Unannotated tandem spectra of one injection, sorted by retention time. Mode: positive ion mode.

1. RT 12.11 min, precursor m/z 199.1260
MZ	I %
95.0586	3.7
123.0231	3.2
146.0255	3.6
148.9724	6.0
150.9720	3.6
153.0485	14.5
153.0845	4.1
154.0419	5.1
155.0446	5.4
157.0465	3.5
169.0467	13.3
169.0765	20.9
170.0949	3.9
171.0831	5.9
173.0330	3.9
181.0721	3.8
181.1142	100.0
182.0870	5.8
182.1198	13.6
183.1046	5.3
184.0778	5.7
184.1120	5.2

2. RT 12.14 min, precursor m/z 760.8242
MZ	I %
158.9602	25.6
176.0121	3.8
184.0413	18.7
184.0731	77.5
185.0748	4.2
200.9507	15.7
216.8606	3.5
216.9250	31.9
218.9218	15.4
226.9512	100.0
227.9552	4.4
285.0062	3.5
285.9202	4.7
294.9142	4.1
336.9176	6.1
352.8999	10.5
354.8797	5.6
354.8990	6.5
362.9116	3.7
363.7862	3.5
420.8937	10.3
758.3256	4.0

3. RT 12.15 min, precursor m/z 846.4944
MZ	I %
146.9799	2.9
148.0002	11.0
158.9683	3.5
200.9503	10.0
216.9258	7.5
226.9501	12.9
243.9400	3.1
395.2568	8.4
396.2465	2.9
413.2695	19.2
414.2641	3.6
484.2430	7.0
502.2466	5.9
520.2674	3.5
542.2499	61.7
543.2604	9.0
544.2640	5.8
723.4969	13.0
724.5383	3.7
782.5771	4.2
844.4423	3.7
846.4956	100.0

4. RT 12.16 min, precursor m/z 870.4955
MZ	I %
135.0063	4.9
146.9822	9.0
158.9622	8.6
200.9472	10.7
216.9238	11.2
226.9452	15.1
258.9050	4.0
260.9371	4.1
269.9842	5.2
270.9775	6.5
294.9354	7.7
336.9297	15.2
410.8626	4.7
422.8678	4.2
430.9305	5.0
542.1912	13.9
542.2508	78.7
543.2549	20.9
544.2726	6.7
751.4662	4.0
810.6100	4.1
870.4982	100.0

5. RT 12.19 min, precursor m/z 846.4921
MZ	I %
148.0042	7.9
158.9647	12.6
216.9244	14.4
226.9476	36.0
352.8940	6.2
362.9301	7.8
368.8845	7.8
395.2657	8.6
404.9149	6.0
413.2666	17.9
430.9225	7.9
502.2454	8.0
542.2490	73.6
543.2405	19.8
544.2339	7.0
544.2540	8.1
599.4950	7.2
723.4533	9.5
723.4987	11.1
724.4946	8.3
844.4998	7.0
846.4939	100.0

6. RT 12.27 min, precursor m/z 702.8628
MZ	I %
158.9634	20.4
226.9500	100.0
227.9535	4.1
294.9346	3.3
362.9205	10.5
430.9145	5.8

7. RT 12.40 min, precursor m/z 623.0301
MZ	I %
287.9434	6.4
289.9483	7.9
291.9360	7.0
329.9622	4.9
331.9352	7.3
351.9657	8.8
353.9584	7.0
393.9689	23.1
395.9674	5.9
413.9754	13.9
415.9741	17.0
433.9811	5.0
455.9579	10.0
455.9908	18.2
475.9906	19.2
477.9833	39.1
478.9821	6.7
540.0056	94.6
541.0030	11.4
558.0166	32.6
559.0162	4.9
623.0307	100.0

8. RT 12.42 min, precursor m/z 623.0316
MZ	I %
125.9886	4.9
269.9358	5.5
289.9409	11.7
291.9395	5.7
311.9439	5.4
331.9525	10.3
351.9620	7.6
353.9592	4.7
373.9602	5.6
393.9709	27.7
413.9763	14.5
415.9721	17.6
416.9547	4.3
455.9895	22.2
457.9767	6.8
475.9935	19.6
477.9881	36.5
540.0058	100.0
541.0084	13.1
558.0148	28.3
559.0259	6.0
623.0321	88.5

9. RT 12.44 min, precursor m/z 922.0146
MZ	I %
158.9648	4.2
217.8799	3.4
226.9525	3.6
288.9295	3.6
301.1376	14.1
304.8943	4.6
789.9754	4.4
922.0157	100.0

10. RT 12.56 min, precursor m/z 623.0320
MZ	I %
269.9370	5.2
287.9474	5.4
289.9411	7.1
290.9260	5.1
291.9376	6.4
331.9529	14.0
351.9607	8.4
373.9638	4.9
393.9681	21.7
395.9665	5.8
413.9757	16.3
415.9726	15.5
455.9875	16.8
457.9856	6.3
475.9934	26.4
477.9866	41.2
478.9823	5.0
540.0053	100.0
541.0106	11.8
558.0164	40.1
559.0226	5.9
623.0311	94.9

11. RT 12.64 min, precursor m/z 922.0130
MZ	I %
159.0682	2.1
286.8778	1.1
298.8750	1.3
301.1340	11.3
302.1381	1.7
305.1343	1.3
436.8375	1.2
462.2236	1.1
471.1321	1.3
545.9548	1.6
622.0369	2.6
656.7127	1.6
659.7427	1.2
671.2556	1.3
679.3557	1.2
692.6599	1.1
789.9082	1.6
789.9880	3.8
791.0118	1.3
922.0186	100.0

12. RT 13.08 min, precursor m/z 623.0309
MZ	I %
125.9903	4.7
269.9384	4.3
287.9465	4.9
289.9443	7.4
291.9352	4.5
329.9543	5.8
331.9525	12.4
351.9565	8.0
353.9543	4.5
393.9690	22.9
395.9630	4.6
413.9781	19.1
415.9718	14.3
455.9866	19.7
457.9853	6.7
475.9931	25.1
477.9879	41.7
478.9850	5.4
540.0075	100.0
541.0097	11.2
558.0171	36.0
623.0328	80.4

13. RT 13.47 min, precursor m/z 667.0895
MZ	I %
393.9597	2.7
415.9704	3.8
458.8838	2.5
475.9831	3.2
477.9877	4.1
496.4875	3.1
540.0031	13.0
558.0377	3.8
602.0332	2.7
621.8566	3.7
622.0275	100.0
623.0298	20.1
624.0189	2.3

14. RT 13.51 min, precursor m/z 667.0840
MZ	I %
332.8548	2.2
373.9626	2.3
393.9641	2.3
413.9797	2.9
415.9799	3.6
455.9930	4.5
475.9938	2.4
477.9617	3.3
478.0010	5.7
494.0016	2.5
540.0070	12.4
541.0212	2.2
558.0193	5.5
602.0139	4.4
622.0316	100.0
622.9005	3.0
622.9506	2.6
623.0269	12.0
624.0137	3.1
641.4828	2.3

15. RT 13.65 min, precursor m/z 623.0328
MZ	I %
125.9912	4.2
269.9348	4.8
287.9472	4.3
289.9417	6.8
290.9266	4.7
291.9400	5.0
331.9549	11.7
351.9608	8.7
353.9554	4.6
393.9709	22.1
395.9674	5.3
413.9778	14.0
415.9722	15.6
455.9874	21.9
457.9771	4.4
475.9925	24.9
477.9879	39.6
478.9824	5.4
540.0062	100.0
541.0086	11.1
558.0168	33.1
623.0322	92.5

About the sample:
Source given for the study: animalia
Mass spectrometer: maXis
Preparation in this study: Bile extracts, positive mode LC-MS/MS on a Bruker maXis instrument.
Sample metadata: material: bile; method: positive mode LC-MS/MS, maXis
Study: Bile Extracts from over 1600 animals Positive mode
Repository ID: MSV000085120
